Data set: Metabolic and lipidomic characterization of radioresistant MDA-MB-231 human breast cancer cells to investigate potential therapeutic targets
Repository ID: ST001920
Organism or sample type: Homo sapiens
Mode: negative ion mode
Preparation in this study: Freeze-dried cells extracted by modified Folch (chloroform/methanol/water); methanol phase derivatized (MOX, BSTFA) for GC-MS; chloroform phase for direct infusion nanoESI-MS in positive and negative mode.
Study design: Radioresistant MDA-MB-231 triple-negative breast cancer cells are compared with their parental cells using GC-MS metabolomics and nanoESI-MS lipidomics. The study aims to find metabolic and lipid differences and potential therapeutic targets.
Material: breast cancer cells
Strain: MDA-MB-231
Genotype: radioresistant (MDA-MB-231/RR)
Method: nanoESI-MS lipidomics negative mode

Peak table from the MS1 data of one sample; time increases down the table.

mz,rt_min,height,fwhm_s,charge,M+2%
1014.8,1.22,4.0e3,3,-,-
534.2,1.22,3.9e3,8,-,-
614.7,1.22,3.8e3,1,-,-
549.7,1.22,3.4e3,4,-,-
1038.3,1.22,3.1e3,7,1,-
774.4,1.22,3.1e3,3,-,-
617.0,1.22,5.1e3,12,-,-
605.0,1.22,3.4e3,10,-,-
549.0,1.22,3.3e3,4,-,-
863.7,1.23,5.7e3,9,-,-
631.0,1.23,5.3e3,7,-,-
819.4,1.23,4.7e3,9,-,-
766.5,1.23,3.4e3,4,-,-
1029.7,1.23,3.1e3,2,-,-
634.2,1.23,4.7e3,2,-,-
654.0,1.23,4.1e3,5,-,-
556.6,1.23,3.5e3,1,-,-
641.4,1.23,3.4e3,3,-,-
628.4,1.23,3.3e3,3,-,-
716.6,1.23,3.2e3,6,-,-
789.8,1.23,5.7e3,3,-,-
556.9,1.23,5.3e3,11,-,-
615.3,1.23,4.3e3,3,-,-
1040.3,1.23,3.5e3,2,-,-
577.2,1.23,3.5e3,2,-,-
744.6,1.23,3.2e3,5,-,-
885.3,1.23,7.5e3,1,-,-
790.4,1.23,5.6e3,8,-,-
613.4,1.23,4.9e3,2,-,-
509.0,1.23,4.6e3,7,-,-
722.5,1.23,4.4e3,3,-,-
888.7,1.23,3.5e3,7,1,-
832.7,1.23,3.5e3,4,-,-
648.2,1.23,3.3e3,3,-,-
510.2,1.23,3.1e3,12,-,-
833.3,1.23,3.4e3,3,-,-
538.6,1.24,5.3e3,13,-,-
606.3,1.24,5.1e3,8,-,-
559.7,1.24,5.0e3,4,-,-
1030.4,1.24,3.3e3,9,-,-
556.2,1.24,3.1e3,5,-,-
617.1,1.24,5.1e3,11,-,-
511.0,1.24,4.4e3,8,-,-
557.0,1.24,4.4e3,11,-,-
567.5,1.24,4.3e3,5,-,-
624.1,1.24,3.7e3,12,1,-
1041.0,1.24,3.1e3,3,-,-
588.0,1.24,5.2e3,9,-,-
591.2,1.24,4.5e3,9,-,-
816.4,1.24,3.9e3,4,-,-
550.8,1.24,3.8e3,10,-,-
820.4,1.24,3.2e3,3,-,-
809.2,1.24,5.5e3,2,-,-
791.4,1.24,3.2e3,7,-,-
744.8,1.24,3.2e3,2,-,-
844.3,1.24,3.2e3,1,-,-
1087.4,1.24,3.1e3,3,-,-
806.4,1.24,5.3e3,9,-,-
835.7,1.24,5.2e3,6,1,-
630.2,1.24,4.6e3,5,-,-
834.5,1.24,4.5e3,5,-,-
638.2,1.24,3.4e3,11,-,-
580.9,1.24,3.3e3,1,-,-
783.2,1.24,3.2e3,7,-,-
596.4,1.25,6.1e3,1,-,-
784.8,1.25,4.9e3,3,-,-
598.3,1.25,3.9e3,6,-,-
581.5,1.25,3.3e3,7,-,-
1060.5,1.25,3.2e3,8,-,-
1033.6,1.25,3.1e3,2,1,-
789.5,1.25,7.4e3,7,-,-
535.8,1.25,5.2e3,2,-,-
590.1,1.25,4.9e3,4,-,-
1066.9,1.25,4.7e3,11,-,-
577.2,1.25,4.4e3,10,-,-
630.6,1.25,3.6e3,4,-,-
783.4,1.25,3.1e3,5,-,-
760.9,1.25,6.0e3,2,-,-
774.5,1.25,4.0e3,6,-,-
1038.7,1.25,3.3e3,5,-,-
718.0,1.25,3.0e3,1,-,-
616.3,1.25,7.1e3,2,-,-
609.1,1.25,6.9e3,3,-,-
534.5,1.25,5.0e3,2,-,-
783.8,1.25,4.5e3,2,-,-
552.1,1.25,4.4e3,8,-,-
1068.3,1.25,3.9e3,8,-,-
1076.0,1.25,3.6e3,2,-,-
774.7,1.25,3.5e3,1,-,-
1077.7,1.25,3.3e3,2,-,-
844.6,1.25,3.1e3,1,-,-
886.6,1.26,6.1e3,8,-,-
722.6,1.26,4.1e3,2,-,-
640.8,1.26,3.5e3,8,-,-
818.4,1.26,6.4e3,6,-,-
538.5,1.26,4.7e3,10,-,-
831.9,1.26,4.3e3,7,-,-
635.2,1.26,3.1e3,5,-,-
808.5,1.26,7.3e3,3,-,-
590.1,1.26,7.3e3,6,-,-
